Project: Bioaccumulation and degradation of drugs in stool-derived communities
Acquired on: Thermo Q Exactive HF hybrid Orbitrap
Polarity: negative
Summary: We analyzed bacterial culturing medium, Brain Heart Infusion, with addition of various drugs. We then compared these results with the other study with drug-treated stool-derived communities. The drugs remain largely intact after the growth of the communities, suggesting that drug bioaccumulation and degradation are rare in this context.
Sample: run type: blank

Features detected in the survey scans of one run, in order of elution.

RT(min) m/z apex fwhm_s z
3.00 338.859 8.5e4 5 -
3.00 92.928 7.1e4 4 -
3.00 268.878 4.6e4 4 -
3.00 474.834 3.0e4 5 -
3.00 322.887 2.9e4 4 -
3.00 211.914 2.5e4 4 -
3.00 398.886 2.3e4 2 -
3.00 266.882 1.3e5 4 -
3.00 262.912 1.0e5 5 -
3.00 209.919 7.6e4 4 -
3.00 396.891 5.4e4 5 -
3.00 388.842 4.3e4 5 -
3.00 156.900 3.9e4 4 -
3.00 174.863 3.2e4 4 -
3.00 392.837 2.8e4 3 -
3.00 344.825 2.8e4 3 -
3.00 150.934 2.7e4 5 -
3.00 163.014 2.4e4 6 -
3.00 116.933 2.1e4 2 -
3.01 330.899 5.7e4 4 -
3.01 314.927 2.4e4 4 -
3.01 182.900 2.3e4 4 -
3.01 318.854 2.2e4 4 -
3.01 237.871 2.1e4 11 -
3.01 126.030 2.7e4 10 -
3.02 402.857 2.8e4 4 -
3.02 115.944 2.2e4 5 -
3.02 277.906 2.1e4 5 -
3.02 292.945 2.9e4 4 -
3.02 115.943 2.7e4 9 -
3.02 410.824 2.2e4 3 -
3.02 254.853 2.1e4 3 -
3.03 334.870 5.5e4 4 -
3.03 178.884 2.2e4 6 -
3.03 294.831 2.2e4 5 -
3.04 115.897 2.6e4 3 -
3.04 141.030 2.4e4 12 -
3.04 348.977 2.3e4 3 -
3.04 332.961 2.2e4 5 -
3.04 68.984 2.2e4 4 -
3.04 135.894 2.1e4 3 -
3.04 90.987 8.3e4 3 -
3.04 316.948 3.9e4 6 -
3.04 257.919 2.8e4 4 -
3.04 61.979 2.6e4 7 -
3.04 213.879 1.2e5 7 -
3.04 90.998 2.6e4 3 -
3.04 221.060 2.2e4 2 -
3.04 174.988 2.2e4 5 -
3.05 215.877 4.4e4 7 -
3.05 400.857 2.9e4 4 -
3.05 189.931 6.6e4 7 -
3.05 145.941 4.0e4 6 -
3.05 91.006 3.6e4 9 -
3.05 112.040 2.1e4 18 -
3.06 163.897 5.4e4 8 -
3.06 241.913 3.2e4 6 -
3.06 112.936 1.2e5 2 -
3.06 300.920 3.6e4 5 -
3.06 119.907 2.9e4 7 -
3.06 195.859 2.2e4 1 -
3.06 164.034 2.2e4 4 -
3.07 254.917 3.9e4 2 -
3.07 116.905 3.6e4 6 -
3.07 255.822 3.3e4 2 -
3.07 291.896 2.4e4 5 -
3.07 202.997 2.1e4 7 -
3.08 216.909 2.5e5 2 -
3.08 164.947 1.6e5 2 -
3.08 216.919 9.9e4 2 -
3.08 181.937 9.9e4 2 -
3.08 186.929 8.5e4 2 -
3.08 179.882 7.9e4 2 -
3.08 199.851 5.5e4 8 -
3.08 248.922 5.5e4 6 -
3.08 236.878 5.3e4 2 -
3.08 316.844 4.7e4 2 -
3.08 310.969 4.2e4 2 -
3.08 194.937 4.1e4 2 -
3.08 164.934 3.5e4 2 -
3.08 273.942 3.4e4 4 -
3.08 266.873 3.1e4 2 -
3.08 237.888 3.0e4 2 -
3.08 154.918 2.6e4 2 -
3.08 226.918 2.5e4 2 -
3.08 238.901 2.1e4 2 -
3.08 194.928 1.5e5 1 -
3.08 264.872 1.4e5 2 -
3.08 98.955 1.1e5 2 -
3.08 332.860 6.3e4 2 -
3.08 152.894 4.6e4 2 -
3.08 198.885 4.5e4 2 -
3.08 270.829 3.8e4 1 -
3.08 154.895 3.7e4 2 -
3.08 294.862 3.6e4 3 -
3.08 232.922 3.2e4 2 -
3.08 190.973 3.1e4 4 -
3.08 130.936 2.9e4 10 -
3.08 200.880 2.7e4 2 -
3.08 257.819 2.5e4 2 -
3.08 124.954 2.4e4 5 -
3.08 210.940 2.1e4 2 -
3.08 184.007 2.0e4 11 -
3.09 202.929 6.3e4 31 -
3.09 315.834 3.7e4 4 -
3.09 186.856 2.5e4 1 -
3.09 317.830 2.1e4 16 -
3.09 210.950 3.0e4 10 -
3.09 130.060 3.0e4 5 -
3.09 227.140 2.6e4 21 -
3.09 310.865 2.4e4 3 -
3.09 159.007 2.1e4 16 -
3.10 618.672 3.8e4 4 2
3.10 191.928 3.7e4 7 -
3.10 92.919 2.9e4 14 -
3.10 186.933 2.3e4 13 -
3.11 306.908 2.2e4 6 -
3.11 340.855 2.8e4 12 -
3.12 386.841 1.5e5 9 -
3.12 134.864 8.3e4 17 -
3.12 170.870 6.7e4 17 -
3.12 354.891 4.6e4 5 1
3.12 136.862 4.0e4 16 -
3.12 147.938 3.0e4 19 -
3.12 259.919 2.2e4 9 -
3.12 336.859 2.3e5 9 1
3.12 188.933 1.6e5 18 -
3.12 285.909 9.9e4 14 -
3.12 408.824 9.4e4 8 -
3.12 304.908 9.3e4 6 1
3.12 342.825 4.7e4 8 -
3.12 230.909 2.2e4 9 -
3.12 310.875 2.0e4 3 -
3.13 132.867 1.3e5 18 -
3.13 404.846 7.7e4 11 -
3.13 162.838 7.0e4 21 -
3.13 210.884 4.2e4 17 -
3.13 265.877 4.1e4 8 -
3.13 339.838 3.8e4 7 -
3.13 294.953 3.3e4 9 -
3.13 212.881 2.8e4 14 -
3.13 123.901 2.7e4 4 -
3.13 450.840 2.1e4 4 -
3.13 235.926 2.0e5 20 -
3.13 112.962 1.7e5 2 -
3.13 226.966 1.0e5 9 -
3.13 340.836 8.3e4 6 -
3.13 348.859 5.5e4 10 -
3.13 130.983 3.7e4 6 -
3.13 238.858 3.7e4 7 -
3.13 310.887 3.6e4 16 -
3.13 326.830 2.4e4 8 -
3.13 281.872 2.3e4 9 -
3.14 326.904 1.8e5 39 -
3.14 308.864 6.6e4 9 -
3.14 163.928 5.4e4 12 -
3.14 353.849 2.7e4 4 -
3.14 335.891 6.0e4 13 -
3.14 87.924 5.4e4 14 -
3.14 334.863 3.9e4 5 -
3.14 103.919 3.6e4 5 -
3.14 152.904 3.5e4 13 -
3.14 175.968 3.1e4 10 -
3.14 153.899 2.9e4 15 -
3.14 474.834 2.1e4 4 -
3.14 316.875 2.1e4 11 -
3.14 100.953 2.0e4 8 -
3.14 102.948 2.6e5 20 -
3.14 180.899 1.8e5 18 -
3.14 239.903 8.8e4 14 -
3.14 189.858 7.7e4 26 -
3.14 126.880 4.1e4 9 -
3.14 482.789 3.0e4 5 -
3.14 216.877 2.9e4 9 -
3.15 197.889 9.2e4 19 -
3.15 144.943 9.1e4 20 -
3.15 172.867 4.7e4 15 -
3.15 497.053 2.8e4 2 -
3.15 486.766 2.2e4 6 -
3.15 387.843 2.7e4 6 -
3.15 68.984 2.4e4 12 -
3.15 186.865 2.3e4 17 -
3.16 199.887 3.3e4 15 -
3.16 410.812 3.2e4 6 -
3.16 111.008 5.1e4 2 -
3.16 255.026 2.1e4 10 -
3.16 112.981 8.1e4 7 -
3.16 119.024 2.3e4 23 -
3.16 254.926 2.1e4 3 -
3.17 187.861 1.2e5 29 -
3.17 136.909 8.1e4 13 -
3.17 141.030 2.2e4 11 -
3.17 112.963 1.7e5 4 -
3.17 472.834 6.0e4 10 -
3.17 349.868 5.1e4 7 -
3.17 138.906 3.1e4 13 -
3.17 151.051 2.4e4 16 -
3.18 278.910 2.4e4 7 -
3.18 400.857 2.3e4 11 -
3.18 321.018 2.2e4 2 -
